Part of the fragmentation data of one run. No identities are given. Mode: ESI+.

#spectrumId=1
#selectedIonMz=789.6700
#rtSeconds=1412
m/z,Intensity
771.6788,18
770.5948,7
186.0104,8
185.0168,23
184.0076,100
END

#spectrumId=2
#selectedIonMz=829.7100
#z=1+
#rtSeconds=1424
m/z,Intensity
811.6464,30
800.3514,9
799.3198,16
770.5366,6
186.0956,7
185.0055,24
183.9899,100
END

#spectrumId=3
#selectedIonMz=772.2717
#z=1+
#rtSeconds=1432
m/z,Intensity
355.0710,10
299.0622,31
295.1035,22
281.0515,40
239.0954,33
225.0433,61
221.0846,100
207.0326,19
149.0450,46
147.0657,12
END

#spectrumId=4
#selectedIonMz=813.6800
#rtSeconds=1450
m/z,Intensity
796.5187,6
795.6035,23
753.5610,7
672.5401,5
650.5604,14
649.6021,5
633.5672,11
632.5358,37
631.5588,14
183.9530,100
END

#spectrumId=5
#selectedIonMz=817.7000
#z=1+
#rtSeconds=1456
m/z,Intensity
799.6670,28
186.0256,8
185.0467,26
184.0481,100
END

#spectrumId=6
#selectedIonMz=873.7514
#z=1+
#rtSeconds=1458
m/z,Intensity
855.8750,66
844.5840,12
838.8906,21
829.0921,12
815.6251,100
814.5759,29
691.6644,20
690.3077,55
635.3379,33
185.0630,12
END

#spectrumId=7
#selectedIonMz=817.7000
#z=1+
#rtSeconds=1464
m/z,Intensity
799.6811,27
186.0673,10
185.0281,29
184.0308,100
END

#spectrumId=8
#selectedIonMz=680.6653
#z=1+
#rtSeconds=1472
m/z,Intensity
663.5602,19
662.5962,100
661.6534,7
645.5602,6
644.6519,7
624.3319,14
622.5618,48
604.6002,40
422.3978,8
294.1519,5
END

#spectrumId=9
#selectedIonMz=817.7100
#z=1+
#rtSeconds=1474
m/z,Intensity
799.6873,17
186.0302,3
184.9650,12
184.0108,100
END

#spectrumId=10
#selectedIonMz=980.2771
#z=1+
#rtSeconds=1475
m/z,Intensity
415.0373,41
359.0289,68
355.0704,85
341.0179,86
299.0622,70
285.0097,33
281.0515,100
225.0433,56
221.0846,86
149.0450,69
END

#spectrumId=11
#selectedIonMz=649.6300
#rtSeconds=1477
m/z,Intensity
631.5729,100
593.3851,41
592.4620,12
444.3358,5
443.2570,65
442.2574,53
441.2840,16
387.2689,7
386.1924,7
348.1669,6
END

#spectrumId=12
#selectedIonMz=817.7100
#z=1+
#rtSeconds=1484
m/z,Intensity
799.7203,17
186.0662,3
185.0047,12
184.0140,100
END

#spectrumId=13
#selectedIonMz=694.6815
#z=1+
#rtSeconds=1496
m/z,Intensity
677.4767,25
676.6339,100
675.9919,9
659.5023,8
658.6383,8
636.6112,57
634.5246,4
618.6121,44
439.4087,4
311.3105,10
END

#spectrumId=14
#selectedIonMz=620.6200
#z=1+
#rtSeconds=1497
m/z,Intensity
602.6211,10
283.2827,26
282.2796,25
266.2743,18
265.2722,100
264.2690,95
253.2724,11
252.2709,10
251.2568,26
250.2535,29
END

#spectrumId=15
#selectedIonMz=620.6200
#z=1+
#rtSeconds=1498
m/z,Intensity
602.5375,56
601.5585,100
590.5706,8
589.5680,14
283.1883,6
266.1723,10
265.1891,43
264.2286,45
251.1897,13
250.1697,14
END

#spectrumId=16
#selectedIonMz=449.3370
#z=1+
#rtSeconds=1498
m/z,Intensity
351.3830,100
229.0955,51
109.1005,63
END

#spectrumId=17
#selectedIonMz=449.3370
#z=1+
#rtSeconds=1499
m/z,Intensity
440.3159,37
432.1440,24
431.3302,100
421.2444,15
419.3827,19
413.2956,16
392.9611,13
391.2243,25
389.3143,20
361.2022,13
END

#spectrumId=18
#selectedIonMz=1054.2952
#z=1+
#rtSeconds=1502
m/z,Intensity
359.0291,58
356.0701,44
355.0705,98
341.0177,73
299.0618,86
285.0102,53
281.0515,98
225.0432,71
221.0846,100
149.0449,90
END

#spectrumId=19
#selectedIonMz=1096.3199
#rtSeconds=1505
m/z,Intensity
1078.7612,100
1078.0465,71
1049.4105,43
1037.6775,67
1035.7245,87
1011.6456,66
1010.8821,45
787.4946,61
786.4881,52
635.7389,39
END

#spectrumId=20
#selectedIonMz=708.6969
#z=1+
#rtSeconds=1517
m/z,Intensity
691.5467,7
690.4613,11
689.7603,4
673.5961,7
650.4771,96
632.5760,100
411.2603,6
END

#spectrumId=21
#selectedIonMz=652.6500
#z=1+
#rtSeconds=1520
m/z,Intensity
634.6499,100
616.6373,5
368.3897,4
354.3748,11
301.2933,4
298.3107,24
284.2963,8
280.3000,11
268.3013,9
265.2738,6
END

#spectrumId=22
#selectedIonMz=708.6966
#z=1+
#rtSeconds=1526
m/z,Intensity
699.8381,16
691.4734,62
690.6198,60
673.5211,35
650.5143,100
648.5813,20
632.6908,62
632.0641,28
523.4561,18
341.2163,15
END

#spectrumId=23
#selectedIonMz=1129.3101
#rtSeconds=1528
m/z,Intensity
429.0884,30
359.0290,56
356.0707,49
355.0704,97
341.0180,63
299.0623,56
281.0515,83
225.0435,58
221.0847,100
149.0450,60
END

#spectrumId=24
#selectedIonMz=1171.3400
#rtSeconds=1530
m/z,Intensity
1153.7888,74
1152.9529,100
1112.7277,16
1108.7839,11
1071.9790,13
919.4564,27
867.7919,19
837.8275,30
837.0284,19
778.7342,13
END

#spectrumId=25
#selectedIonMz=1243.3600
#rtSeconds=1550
m/z,Intensity
1236.7697,8
1225.9771,99
1224.9043,100
1217.4590,6
1211.8035,4
1184.5828,6
1182.9001,7
1157.8627,4
1110.8356,5
1107.6406,4
END

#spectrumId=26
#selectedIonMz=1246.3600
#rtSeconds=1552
m/z,Intensity
1232.5421,12
1228.8475,56
1227.8944,100
1208.9867,15
1190.9470,17
1188.2703,13
1185.9335,13
1161.5612,29
1110.5931,14
895.6927,15
END

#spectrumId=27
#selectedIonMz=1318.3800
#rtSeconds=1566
m/z,Intensity
1301.1443,92
1300.2651,68
1272.6547,54
1259.8499,100
1258.4296,77
1230.1879,37
1186.0674,53
1043.9517,34
853.3925,32
379.2921,44
END

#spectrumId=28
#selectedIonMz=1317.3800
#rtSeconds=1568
m/z,Intensity
1299.8906,46
1298.9884,100
1257.9274,16
1257.2151,8
1253.7977,9
1232.0145,10
1227.9742,8
1227.1038,11
1199.0426,9
992.8253,16
END

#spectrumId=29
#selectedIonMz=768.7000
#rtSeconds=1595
m/z,Intensity
579.4744,77
578.4769,52
551.4209,49
550.4454,42
523.4313,45
522.4182,38
495.3798,92
494.3760,100
469.3436,53
468.3401,68
END

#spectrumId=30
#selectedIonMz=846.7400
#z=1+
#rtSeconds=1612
m/z,Intensity
829.6740,100
811.6878,19
601.4885,14
575.4489,18
574.4663,13
573.4436,31
572.4504,17
551.4639,51
550.4724,56
549.4622,32
END

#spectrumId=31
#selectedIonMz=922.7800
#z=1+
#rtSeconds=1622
m/z,Intensity
905.7508,100
887.7353,6
651.5549,8
649.5070,32
625.5439,32
623.5476,15
601.5485,32
599.5219,13
575.5292,32
313.2924,6
END

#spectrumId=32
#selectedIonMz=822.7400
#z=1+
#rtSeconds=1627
m/z,Intensity
805.6611,50
577.5521,48
576.5374,30
551.4910,71
550.5051,66
549.5021,85
548.4998,58
523.4650,88
522.4834,100
521.4980,31
END

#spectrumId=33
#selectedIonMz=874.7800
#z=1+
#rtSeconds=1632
m/z,Intensity
857.7682,100
856.9149,14
603.5260,27
602.5266,22
601.5477,26
600.5095,17
577.5022,41
576.5142,42
575.5092,38
574.5079,25
END

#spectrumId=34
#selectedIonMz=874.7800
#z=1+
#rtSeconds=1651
m/z,Intensity
857.7341,100
857.0317,21
601.4695,42
600.5018,30
578.4937,20
577.4613,25
575.4759,33
553.4721,66
552.4875,80
551.4841,37
END

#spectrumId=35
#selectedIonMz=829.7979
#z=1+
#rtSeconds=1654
m/z,Intensity
570.5480,100
523.4726,44
272.2969,8
225.2216,10
109.1012,5
95.0854,6
END

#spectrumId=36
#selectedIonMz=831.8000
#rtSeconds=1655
m/z,Intensity
814.7858,9
603.5870,4
575.5020,10
572.5532,100
571.5860,88
570.6038,24
549.4914,5
525.4884,32
524.4876,33
523.5018,11
END

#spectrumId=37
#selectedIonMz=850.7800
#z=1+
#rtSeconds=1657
m/z,Intensity
833.6730,29
605.5850,21
579.4919,47
578.5120,38
577.4980,79
576.5170,60
575.5265,17
551.4697,98
550.5024,100
549.4993,31
END

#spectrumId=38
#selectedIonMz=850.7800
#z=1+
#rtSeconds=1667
m/z,Intensity
833.7822,12
579.4334,20
578.4590,17
577.4353,100
576.4517,79
575.4594,21
553.4261,57
552.4343,59
551.4434,43
550.4451,22
END

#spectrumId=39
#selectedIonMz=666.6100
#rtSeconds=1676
m/z,Intensity
666.6035,18
649.6382,25
648.6580,15
631.6530,4
610.4896,17
609.4272,9
553.2195,4
371.4471,64
370.3266,100
369.3570,54
END

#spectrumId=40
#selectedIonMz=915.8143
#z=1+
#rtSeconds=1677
m/z,Intensity
898.7634,100
897.8546,18
618.5179,35
617.5875,22
616.5087,53
615.5098,32
604.5126,16
602.4918,32
601.5054,20
592.5803,15
END

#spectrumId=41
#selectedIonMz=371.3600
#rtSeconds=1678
m/z,Intensity
289.2241,53
288.1920,57
260.2032,66
259.1852,66
258.1624,54
245.1702,67
244.1600,100
234.2045,61
216.2106,53
162.0732,54
END

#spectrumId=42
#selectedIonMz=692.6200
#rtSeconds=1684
m/z,Intensity
687.2604,3
675.6088,54
674.4631,5
632.3666,7
631.4184,3
371.3378,65
370.3105,100
369.2990,63
END

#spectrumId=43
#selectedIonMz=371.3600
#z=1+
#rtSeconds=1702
m/z,Intensity
288.2735,62
274.2487,53
260.2693,75
259.2317,46
258.2286,58
244.2083,100
234.2120,43
216.1964,48
190.1194,39
162.1113,41
END

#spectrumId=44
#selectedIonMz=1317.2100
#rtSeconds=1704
m/z,Intensity
1299.9558,74
1299.0219,100
1285.1093,29
1259.0665,21
1238.8601,45
1227.9541,19
1172.4248,39
1144.1888,28
958.7087,18
811.8073,19
END

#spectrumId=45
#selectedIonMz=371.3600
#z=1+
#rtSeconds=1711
m/z,Intensity
289.3224,49
288.2939,57
274.3264,53
260.2823,60
259.2559,63
258.2844,51
245.2471,46
244.2587,100
234.2589,45
162.1236,49
END

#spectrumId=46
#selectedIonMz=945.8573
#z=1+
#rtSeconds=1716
m/z,Intensity
928.9589,99
927.6893,84
648.6462,63
646.6141,100
645.7452,44
619.3425,31
604.5764,30
602.6262,42
576.5496,40
575.6476,52
END

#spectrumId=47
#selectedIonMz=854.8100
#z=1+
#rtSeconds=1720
m/z,Intensity
581.4727,100
580.5114,84
579.5101,23
553.4413,53
552.4617,53
551.4584,17
END

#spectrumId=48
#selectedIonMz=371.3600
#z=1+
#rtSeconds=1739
m/z,Intensity
288.3022,48
274.2726,60
260.2856,72
259.2914,58
258.2652,53
245.2363,47
244.2281,100
243.2205,47
234.2732,45
216.2017,47
END

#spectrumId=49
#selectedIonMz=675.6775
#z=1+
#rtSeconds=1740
m/z,Intensity
658.4106,5
657.5687,11
371.3791,5
370.3844,12
369.3096,45
307.3060,40
306.2166,100
305.1733,79
END

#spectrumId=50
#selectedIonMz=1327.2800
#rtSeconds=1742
m/z,Intensity
1314.9812,24
1308.7739,55
1285.9688,37
1284.9860,43
1280.0880,57
1278.7749,100
1277.6698,24
1274.3387,37
1101.5560,40
673.6552,46
END

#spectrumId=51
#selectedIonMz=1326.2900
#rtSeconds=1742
m/z,Intensity
1302.0870,46
1299.5190,28
1296.2994,86
1282.9526,26
1277.2812,23
1226.8668,52
1225.0604,72
1208.3512,100
766.5132,58
674.6702,40
END

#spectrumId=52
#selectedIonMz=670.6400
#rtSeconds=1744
m/z,Intensity
653.5926,14
652.7494,18
635.4119,5
555.2217,11
409.4373,6
371.4172,36
370.3395,74
369.2826,25
303.2252,100
234.1923,6
END

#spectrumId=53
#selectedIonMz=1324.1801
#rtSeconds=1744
m/z,Intensity
1312.1503,27
1306.3513,37
1294.0162,100
1293.0619,58
1283.1244,23
1281.9591,26
1246.6155,38
1049.4240,25
673.4108,48
505.2544,25
END

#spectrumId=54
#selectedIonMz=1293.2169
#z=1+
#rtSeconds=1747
m/z,Intensity
1275.3802,38
1274.6276,47
1257.5463,29
1253.6855,33
1237.9686,29
1097.8499,41
1081.7648,48
1059.8713,44
1041.8535,100
1039.8239,54
END

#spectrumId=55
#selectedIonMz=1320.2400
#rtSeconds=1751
m/z,Intensity
1302.1527,100
1301.3754,45
1278.6115,51
1265.4572,50
1262.8212,74
1260.3916,78
1231.1243,58
1176.3068,32
1126.7878,32
937.9392,40
END

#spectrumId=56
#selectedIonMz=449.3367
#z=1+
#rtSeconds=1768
m/z,Intensity
203.8817,100
END

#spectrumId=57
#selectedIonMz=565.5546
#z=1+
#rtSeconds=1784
m/z,Intensity
548.2537,42
547.3992,42
505.2522,13
428.9698,15
327.1801,18
309.2116,100
299.2986,14
297.2738,14
282.0921,16
281.1610,84
END

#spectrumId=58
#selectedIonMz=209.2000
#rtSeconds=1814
m/z,Intensity
190.9682,96
166.9803,53
148.9479,100
139.0901,15
END

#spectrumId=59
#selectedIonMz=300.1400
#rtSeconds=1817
m/z,Intensity
283.1142,17
282.2707,100
272.2012,14
270.3282,19
240.2552,19
215.1459,4
179.0004,6
167.0982,13
157.1481,16
83.9325,8
END

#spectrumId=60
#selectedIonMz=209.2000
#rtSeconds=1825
m/z,Intensity
191.0132,75
190.1846,8
166.9640,49
148.9308,100
139.0100,10
100.1005,3
END

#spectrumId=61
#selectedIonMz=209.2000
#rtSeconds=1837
m/z,Intensity
190.9934,83
182.1616,13
167.8609,3
167.0011,59
148.9503,100
138.9650,9
END

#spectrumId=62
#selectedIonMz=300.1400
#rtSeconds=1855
m/z,Intensity
240.1732,76
223.2038,89
222.1155,78
207.2545,34
199.8782,59
177.1906,24
147.1814,81
127.9489,63
114.1009,100
82.9981,42
END

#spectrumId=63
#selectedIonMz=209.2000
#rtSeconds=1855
m/z,Intensity
190.9922,81
182.1504,10
166.9860,43
148.9630,100
139.0453,8
END

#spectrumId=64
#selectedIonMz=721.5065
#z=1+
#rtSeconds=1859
m/z,Intensity
595.3390,90
469.1903,46
418.1647,38
401.1756,36
372.1703,43
371.1647,100
357.1485,64
184.0728,51
181.0868,37
123.0422,46
END

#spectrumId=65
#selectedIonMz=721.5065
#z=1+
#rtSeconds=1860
m/z,Intensity
704.3311,54
703.6276,87
702.7019,66
663.2782,42
661.3415,86
637.1109,44
636.2408,50
595.3271,100
586.0124,48
585.1215,59
END

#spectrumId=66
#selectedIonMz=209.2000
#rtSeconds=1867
m/z,Intensity
190.9529,81
166.9509,47
148.9421,100
139.1227,12
END

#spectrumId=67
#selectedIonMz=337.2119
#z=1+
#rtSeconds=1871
m/z,Intensity
319.3003,100
295.9822,10
281.2358,9
279.1328,25
277.1035,36
276.2411,10
275.1902,12
261.2201,18
249.1917,19
245.0690,11
END

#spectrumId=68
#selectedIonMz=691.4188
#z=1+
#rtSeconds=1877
m/z,Intensity
673.4999,75
413.2670,30
385.1753,7
371.1629,42
358.1483,9
357.1473,100
343.1312,41
301.1407,28
123.1162,6
112.8915,6
END

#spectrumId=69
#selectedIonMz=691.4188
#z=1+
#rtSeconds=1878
m/z,Intensity
674.3609,4
673.3766,13
631.2040,4
413.2126,100
301.0837,20
END

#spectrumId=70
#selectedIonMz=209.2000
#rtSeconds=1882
m/z,Intensity
191.0840,72
166.9977,46
148.9855,100
139.0973,11
100.1042,3
END

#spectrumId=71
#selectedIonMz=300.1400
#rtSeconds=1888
m/z,Intensity
283.2054,100
282.1091,31
272.0255,32
256.9330,43
245.0580,26
241.0593,10
240.2144,6
214.9560,13
168.1565,17
152.0329,20
END

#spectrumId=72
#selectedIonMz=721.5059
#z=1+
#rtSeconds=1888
m/z,Intensity
670.7959,34
469.1961,56
379.1735,33
372.1630,44
371.1624,100
357.1480,42
223.2807,30
205.8091,33
184.0734,80
125.0510,39
END

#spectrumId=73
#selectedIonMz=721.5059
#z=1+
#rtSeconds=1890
m/z,Intensity
704.4361,34
703.5473,100
702.6790,30
661.3771,66
636.9519,21
636.1078,69
597.4086,21
595.3154,37
585.0449,29
533.3743,27
END

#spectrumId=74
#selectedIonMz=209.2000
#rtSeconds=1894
m/z,Intensity
191.0035,87
182.1218,10
166.9244,46
148.9322,100
139.0486,7
END

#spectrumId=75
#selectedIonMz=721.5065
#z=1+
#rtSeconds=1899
m/z,Intensity
595.3332,55
385.1813,36
372.1673,63
371.1647,100
357.1468,44
252.8605,33
197.0805,35
184.0729,46
181.0852,36
123.0415,52
END

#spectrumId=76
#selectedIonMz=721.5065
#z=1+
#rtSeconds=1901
m/z,Intensity
704.5024,45
703.6204,93
702.6552,35
663.2869,40
662.2120,25
661.3202,100
637.0721,42
636.2002,60
597.5331,34
595.3428,88
END

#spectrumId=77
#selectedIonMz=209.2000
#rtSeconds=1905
m/z,Intensity
191.0798,74
182.2129,12
166.9576,55
148.9615,100
139.0439,9
END

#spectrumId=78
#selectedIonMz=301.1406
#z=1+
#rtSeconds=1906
m/z,Intensity
301.1443,100
283.2778,44
259.9044,27
245.1674,38
243.2227,14
174.9385,14
169.1128,18
150.8678,51
119.0311,16
69.0354,27
END

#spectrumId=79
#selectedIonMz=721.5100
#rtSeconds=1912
m/z,Intensity
704.4684,47
703.5776,80
702.6412,39
685.2359,29
663.0291,35
661.3317,100
636.1997,81
597.5616,29
595.3663,39
584.8594,32
END

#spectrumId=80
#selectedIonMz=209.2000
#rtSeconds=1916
m/z,Intensity
191.9069,4
190.9681,91
182.1443,14
166.9807,53
148.9910,100
139.0345,13
END

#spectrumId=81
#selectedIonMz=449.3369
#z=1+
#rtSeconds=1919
m/z,Intensity
440.3913,26
433.1736,26
432.2339,35
431.3454,100
430.4034,13
391.0815,37
389.2469,61
363.9580,17
337.3151,18
313.2430,18
END

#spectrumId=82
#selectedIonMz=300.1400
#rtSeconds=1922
m/z,Intensity
283.2008,55
282.1823,81
273.1472,24
272.1820,14
261.0253,19
258.0462,100
240.1124,29
208.1888,16
194.0687,11
179.0829,21
END

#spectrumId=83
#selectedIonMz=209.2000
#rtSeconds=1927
m/z,Intensity
190.9548,83
182.1542,10
166.9671,60
148.9418,100
139.0391,13
END

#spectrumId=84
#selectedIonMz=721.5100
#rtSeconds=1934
m/z,Intensity
691.4061,35
595.3412,93
567.5687,34
469.1970,54
381.9107,42
372.1716,51
371.1630,100
357.1455,70
268.8451,34
184.0719,43
END

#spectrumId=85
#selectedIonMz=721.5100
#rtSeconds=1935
m/z,Intensity
704.5092,55
703.5237,100
702.6689,52
663.3237,61
661.5486,90
660.6927,45
637.1182,51
636.1565,76
597.3845,40
595.2795,73
END

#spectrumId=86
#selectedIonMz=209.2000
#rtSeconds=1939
m/z,Intensity
190.9711,93
182.2140,11
166.9590,49
148.9842,100
139.0644,12
END

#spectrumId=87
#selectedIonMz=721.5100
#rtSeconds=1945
m/z,Intensity
712.6598,30
595.3342,100
372.1618,42
371.1623,73
357.1488,47
340.7408,31
288.7999,30
285.8215,28
184.0728,59
161.0303,28
END

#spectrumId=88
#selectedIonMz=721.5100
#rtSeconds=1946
m/z,Intensity
704.5161,61
703.7368,78
702.7954,67
685.4399,35
663.4628,48
661.2480,100
637.0140,32
636.1182,66
597.5634,33
595.3378,54
END

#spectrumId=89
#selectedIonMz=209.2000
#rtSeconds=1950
m/z,Intensity
191.0534,83
190.1706,8
166.9605,55
148.9628,100
139.0744,13
100.1059,6
END

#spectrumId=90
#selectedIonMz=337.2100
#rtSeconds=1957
m/z,Intensity
320.3718,12
319.1843,100
301.2457,8
291.2341,8
279.0798,32
276.9507,24
263.2561,19
249.1985,16
205.1075,10
109.0892,9
END

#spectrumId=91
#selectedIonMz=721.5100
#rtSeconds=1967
m/z,Intensity
605.3752,43
595.3373,100
469.1915,56
372.1686,46
371.1616,83
312.3040,45
255.1226,53
211.0957,51
184.0717,73
121.0633,46
END

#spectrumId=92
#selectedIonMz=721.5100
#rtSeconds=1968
m/z,Intensity
703.5049,100
702.6857,41
685.3262,26
663.3114,49
661.3485,64
637.0321,38
636.3995,34
635.6832,19
595.3130,69
357.8346,19
END

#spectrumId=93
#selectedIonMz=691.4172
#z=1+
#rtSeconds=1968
m/z,Intensity
673.4998,99
596.8370,6
427.9714,6
413.2668,31
371.1639,45
357.1467,100
343.1324,37
301.1407,23
181.0833,10
123.0414,5
END

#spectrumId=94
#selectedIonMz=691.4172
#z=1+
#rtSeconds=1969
m/z,Intensity
673.4721,12
631.4099,3
413.1744,100
301.0199,23
END

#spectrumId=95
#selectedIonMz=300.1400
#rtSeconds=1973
m/z,Intensity
283.2112,100
282.2027,91
254.1967,6
240.9733,62
217.9629,39
196.0672,24
190.9211,10
187.0323,19
185.0660,11
123.0808,27
END

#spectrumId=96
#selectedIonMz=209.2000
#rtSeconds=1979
m/z,Intensity
190.9601,88
182.1682,11
166.9151,46
148.9610,100
139.0329,11
END

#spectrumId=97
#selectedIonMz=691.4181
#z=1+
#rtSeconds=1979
m/z,Intensity
673.5001,95
413.2670,42
385.1780,9
371.1638,42
358.1575,9
357.1476,100
343.1312,33
301.1417,26
197.0806,5
195.1030,5
END

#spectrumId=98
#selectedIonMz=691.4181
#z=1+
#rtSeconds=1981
m/z,Intensity
674.3621,4
673.4504,14
631.3002,5
413.1887,100
357.1141,4
301.0738,21
END

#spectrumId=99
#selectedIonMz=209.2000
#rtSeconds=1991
m/z,Intensity
190.9772,95
182.1382,16
166.8474,49
148.9454,100
139.1208,11
100.1233,3
END

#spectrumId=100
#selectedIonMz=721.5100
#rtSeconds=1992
m/z,Intensity
704.5023,41
703.3358,100
663.3406,47
661.3986,73
647.4367,22
637.1255,33
636.2581,56
597.5707,21
595.2726,55
584.9918,21
END

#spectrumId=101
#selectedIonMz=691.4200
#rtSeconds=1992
m/z,Intensity
673.4988,80
532.3397,7
489.0533,7
413.2670,68
371.1631,44
358.1500,9
357.1477,100
343.1309,34
301.1398,26
258.7495,7
END

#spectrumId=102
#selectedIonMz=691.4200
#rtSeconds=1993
m/z,Intensity
674.4631,4
673.4792,10
631.3380,4
413.2172,100
301.0721,22
END

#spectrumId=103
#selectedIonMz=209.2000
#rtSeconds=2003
m/z,Intensity
190.9376,100
182.1644,12
181.0757,3
168.0504,3
167.0029,59
149.0091,97
139.1247,14
100.1047,4
END

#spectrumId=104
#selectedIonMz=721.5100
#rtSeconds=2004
m/z,Intensity
704.4931,44
703.5135,100
702.7853,37
663.4113,40
661.4371,89
636.3746,68
595.2581,70
586.0606,30
585.1209,23
443.2424,30
END

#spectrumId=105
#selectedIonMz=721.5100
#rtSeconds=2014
m/z,Intensity
661.4207,43
595.3381,100
469.1945,46
372.1683,59
371.1647,75
357.1467,47
343.0567,37
184.0732,55
122.9883,31
107.9664,35
END

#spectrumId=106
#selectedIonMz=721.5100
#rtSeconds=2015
m/z,Intensity
704.6465,39
703.5652,93
702.6249,32
663.0090,56
661.3562,100
637.1931,34
636.2079,85
595.3770,73
584.9570,40
533.3786,28
END

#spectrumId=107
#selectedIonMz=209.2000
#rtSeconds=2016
m/z,Intensity
190.9538,95
182.1187,19
166.9091,55
153.1373,4
148.9276,100
139.0495,11
END

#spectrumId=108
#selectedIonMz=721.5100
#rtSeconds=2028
m/z,Intensity
713.2665,33
704.5341,38
703.5294,68
702.7454,69
663.1828,66
661.4325,71
660.0755,38
636.1996,100
597.3788,34
595.2703,78
END

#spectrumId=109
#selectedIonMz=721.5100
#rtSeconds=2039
m/z,Intensity
704.4918,55
703.6760,80
702.7322,44
663.3809,63
661.5397,88
637.1466,36
636.1545,62
597.5250,37
595.3210,100
585.9806,33
END

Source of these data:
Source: Homo sapiens
Instrument: LTQ Velos ETD
Sample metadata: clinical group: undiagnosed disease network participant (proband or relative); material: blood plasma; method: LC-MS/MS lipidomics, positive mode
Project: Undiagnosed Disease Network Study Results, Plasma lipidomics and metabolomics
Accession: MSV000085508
